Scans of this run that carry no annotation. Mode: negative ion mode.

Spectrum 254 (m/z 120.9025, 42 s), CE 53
51.9321 71
56.9391 60
57.0052 67
57.9913 67
66.0530 75
66.9380 86
67.9405 71
68.9552 83
72.0027 74
72.9033 71
85.8674 85
86.0908 77
86.8638 90
89.9848 98
98.9594 100
106.0382 96
118.1533 94

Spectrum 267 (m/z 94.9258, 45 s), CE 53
58.5278 98
72.1715 100
73.5255 84
81.2306 93

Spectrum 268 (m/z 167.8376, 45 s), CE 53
54.4849 79
70.2017 81
89.5584 76
91.9760 100
145.4254 88
146.0277 85
164.9317 85

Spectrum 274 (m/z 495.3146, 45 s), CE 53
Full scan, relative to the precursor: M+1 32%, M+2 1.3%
79.9576 100
90.9488 8
91.9743 15
149.0621 44
229.0171 22
266.8658 11
326.2296 12
385.8335 11
456.0776 9
495.3171 39

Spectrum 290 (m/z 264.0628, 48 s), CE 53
54.4005 94
91.9768 91
97.1543 87
133.5356 97
183.8356 100

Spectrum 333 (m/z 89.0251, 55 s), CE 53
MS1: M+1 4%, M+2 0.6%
60.0012 1
71.0139 3
87.0094 2
89.0251 100

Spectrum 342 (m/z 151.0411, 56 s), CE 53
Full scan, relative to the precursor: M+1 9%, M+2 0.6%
92.0225 7
92.0275 13
93.0308 58
95.0147 24
96.0180 45
108.0230 17
109.0264 46
120.1230 6
136.0176 17
137.0212 100
137.8472 5

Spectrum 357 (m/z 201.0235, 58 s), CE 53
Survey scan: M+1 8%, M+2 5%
79.9577 37
106.0437 25
121.0673 100
201.0235 44

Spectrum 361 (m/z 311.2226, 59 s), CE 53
79.9577 43
119.0516 61
133.0672 7
183.0130 100
184.0207 4
197.0285 14
249.2228 7
311.2222 23

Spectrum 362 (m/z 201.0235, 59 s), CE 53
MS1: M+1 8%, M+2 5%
81.9537 32
81.9625 5
106.0438 25
121.0674 100
123.0736 7

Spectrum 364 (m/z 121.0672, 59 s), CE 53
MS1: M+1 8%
106.0435 30
108.0231 6
121.0673 100

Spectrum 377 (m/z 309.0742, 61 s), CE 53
79.9577 26
80.9658 11
91.9714 8
91.9766 11
95.9527 9
96.9609 100
119.1221 6
166.1870 8
172.0661 8
250.9539 8

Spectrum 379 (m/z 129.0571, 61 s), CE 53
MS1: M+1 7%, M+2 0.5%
84.9438 5
85.0300 5
129.0571 100

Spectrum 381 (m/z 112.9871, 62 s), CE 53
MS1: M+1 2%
68.9959 100
112.9871 5

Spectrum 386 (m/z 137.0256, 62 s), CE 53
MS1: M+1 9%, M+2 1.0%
65.0397 6
93.0354 100
137.0258 17

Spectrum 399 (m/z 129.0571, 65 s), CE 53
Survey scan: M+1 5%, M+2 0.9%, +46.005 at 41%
51.7261 33
52.8535 33
55.6484 31
85.0665 67
87.0459 100
97.5656 43
97.8115 42
100.4970 39
110.3660 40
110.7505 52
115.9221 99

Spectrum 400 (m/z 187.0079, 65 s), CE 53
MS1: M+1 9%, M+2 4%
66.0096 8
79.9578 25
107.0515 100
132.8706 6
187.0080 25

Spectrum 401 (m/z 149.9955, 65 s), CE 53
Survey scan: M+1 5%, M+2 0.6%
75.0954 11
88.9148 11
97.1030 12
106.0057 73
149.9956 100

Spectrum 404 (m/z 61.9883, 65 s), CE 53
61.9883 100

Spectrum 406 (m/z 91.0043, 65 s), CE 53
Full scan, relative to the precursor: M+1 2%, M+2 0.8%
54.9387 100
59.2052 85
68.2646 90
71.4116 82

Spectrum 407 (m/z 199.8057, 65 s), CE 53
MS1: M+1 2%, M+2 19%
60.0574 22
91.9746 30
127.9400 25
162.8404 80
164.8371 100
199.8061 59

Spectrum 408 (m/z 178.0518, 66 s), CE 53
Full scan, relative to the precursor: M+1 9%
51.1342 79
52.3080 66
54.2599 69
54.6650 71
60.0215 76
60.1553 63
64.6806 71
73.4739 79
89.2127 82
102.0026 83
104.4503 75
109.7719 100
138.5932 86
178.0515 92

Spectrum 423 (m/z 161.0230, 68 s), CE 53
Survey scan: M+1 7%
74.0120 95
91.9764 36
99.1249 32
122.0143 100
142.0204 35

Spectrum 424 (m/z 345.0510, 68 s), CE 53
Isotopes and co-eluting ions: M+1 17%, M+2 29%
106.4632 19
161.0231 100
218.3049 20
240.3736 19
243.1960 20

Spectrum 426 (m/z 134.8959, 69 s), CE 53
91.9765 11
99.9268 53
134.8961 100

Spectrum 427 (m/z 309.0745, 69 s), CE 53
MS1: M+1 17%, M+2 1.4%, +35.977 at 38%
61.0666 34
76.9790 41
83.9640 41
91.9753 94
161.0225 100
186.2222 43
239.2002 42
243.8202 41
279.2209 43

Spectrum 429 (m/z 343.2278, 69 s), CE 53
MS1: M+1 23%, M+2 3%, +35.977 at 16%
51.1509 44
51.7690 46
52.7928 53
97.9182 57
98.3785 51
104.8064 52
115.5661 62
125.5514 59
178.7608 58
343.2286 100

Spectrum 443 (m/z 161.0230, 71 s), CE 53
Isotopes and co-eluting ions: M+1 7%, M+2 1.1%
63.8890 12
73.0085 22
91.9740 49
109.9747 13
118.0421 14
121.0106 19
127.9702 14
161.0228 100

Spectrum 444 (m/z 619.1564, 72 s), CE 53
55.9182 76
62.0746 81
407.8112 79
547.1818 88
568.8984 100

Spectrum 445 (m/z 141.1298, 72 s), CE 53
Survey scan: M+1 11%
57.0343 16
85.0665 100
113.0986 70
141.1300 87

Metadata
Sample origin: Rattus norvegicus
Acquired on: Thermo Q Exactive Orbitrap
Dose: 15 mg/kg/day
Material: serum
Time: 3 weeks treatment
Health: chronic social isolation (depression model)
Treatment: fluoxetine
Run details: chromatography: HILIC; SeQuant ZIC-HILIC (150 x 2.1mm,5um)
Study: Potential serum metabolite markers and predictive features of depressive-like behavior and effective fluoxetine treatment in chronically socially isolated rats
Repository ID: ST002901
